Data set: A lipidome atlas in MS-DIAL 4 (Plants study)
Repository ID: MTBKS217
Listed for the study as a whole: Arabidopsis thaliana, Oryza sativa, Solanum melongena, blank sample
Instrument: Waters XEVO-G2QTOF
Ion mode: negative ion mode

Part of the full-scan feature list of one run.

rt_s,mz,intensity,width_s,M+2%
168,847.487,4.2e2,5,-
168,807.488,7.3e2,3,-
168,259.818,2.4e2,3,-
168,157.933,3.0e2,3,-
169,823.489,6.9e2,4,-
169,797.461,4.2e2,2,-
169,799.480,3.6e2,2,-
169,351.075,3.3e2,4,-
169,757.461,4.2e2,2,-
169,195.814,3.8e2,2,-
169,908.547,3.1e2,2,-
169,159.973,2.7e2,2,-
169,136.053,4.1e2,2,-
169,199.806,3.4e2,4,-
169,829.477,3.2e2,3,-
169,935.550,2.9e2,1,-
170,871.559,3.3e2,2,-
170,102.933,3.2e2,4,-
170,831.480,7.4e2,2,-
170,669.452,4.2e2,3,-
170,844.524,2.9e2,3,-
170,831.500,7.0e2,4,-
170,195.810,6.9e2,1,-
170,830.494,3.3e2,4,-
170,299.865,2.4e2,3,-
171,799.486,2.7e2,2,-
171,299.871,2.6e2,2,-
171,134.896,2.6e2,1,-
172,115.921,2.8e2,1,-
172,782.502,2.8e2,4,-
172,945.590,2.6e2,2,-
173,255.825,7.8e2,2,-
173,199.801,3.9e2,2,-
173,195.809,3.7e2,2,-
173,562.382,3.4e2,3,-
173,823.475,2.6e2,4,-
173,124.053,3.2e2,2,-
173,320.718,3.2e2,2,-
173,123.057,2.8e2,3,-
173,691.435,3.2e2,2,-
174,807.489,7.4e2,4,-
174,221.841,6.2e2,7,-
174,809.515,5.9e2,3,-
174,944.598,2.8e2,3,-
174,357.162,5.9e2,2,-
174,595.398,4.0e2,2,-
174,774.491,3.3e2,3,-
174,231.931,2.7e2,4,-
174,841.548,2.5e2,3,-
175,671.465,7.9e2,8,-
175,808.509,6.6e2,3,-
175,476.086,5.6e2,3,-
175,106.040,4.3e2,1,-
175,693.453,4.1e2,3,-
175,142.881,3.8e2,2,-
175,844.513,3.4e2,2,-
175,148.049,3.2e2,7,-
175,418.069,2.7e2,2,-
175,102.934,2.5e2,3,-
175,120.053,2.5e2,2,-
175,594.392,5.4e2,3,-
175,400.152,4.9e2,2,-
175,401.158,3.7e2,3,-
175,669.455,3.7e2,4,-
175,478.077,2.6e2,3,-
176,219.846,7.9e2,6,-
176,695.457,5.5e2,9,-
176,351.073,3.5e2,7,-
176,886.532,2.5e2,2,-
176,384.162,5.7e2,5,-
176,110.035,3.1e2,1,-
176,134.036,3.1e2,3,-
176,822.522,2.5e2,4,-
177,322.715,2.9e2,1,-
177,159.977,6.0e2,16,-
177,850.549,3.7e2,4,-
177,102.932,3.1e2,3,-
177,918.568,4.7e2,5,-
177,116.927,3.8e2,4,-
177,124.051,4.3e2,2,-
178,775.476,7.5e2,2,-
178,890.536,2.5e2,2,-
178,832.478,2.4e2,2,-
178,1597.840,7.9e2,1,-
178,844.529,7.0e2,2,-
178,759.481,5.8e2,1,-
178,774.490,5.1e2,2,-
178,898.572,4.5e2,1,-
178,195.804,4.1e2,2,-
178,351.069,2.8e2,3,-
178,849.510,4.9e2,5,-
178,919.513,4.0e2,5,-
178,924.432,3.7e2,2,-
178,1064.556,2.7e2,2,-
179,831.488,6.1e2,3,-
179,923.463,5.5e2,2,-
179,905.459,4.8e2,2,-
179,195.817,4.1e2,3,-
179,110.038,2.7e2,3,-
179,854.537,5.0e2,4,-
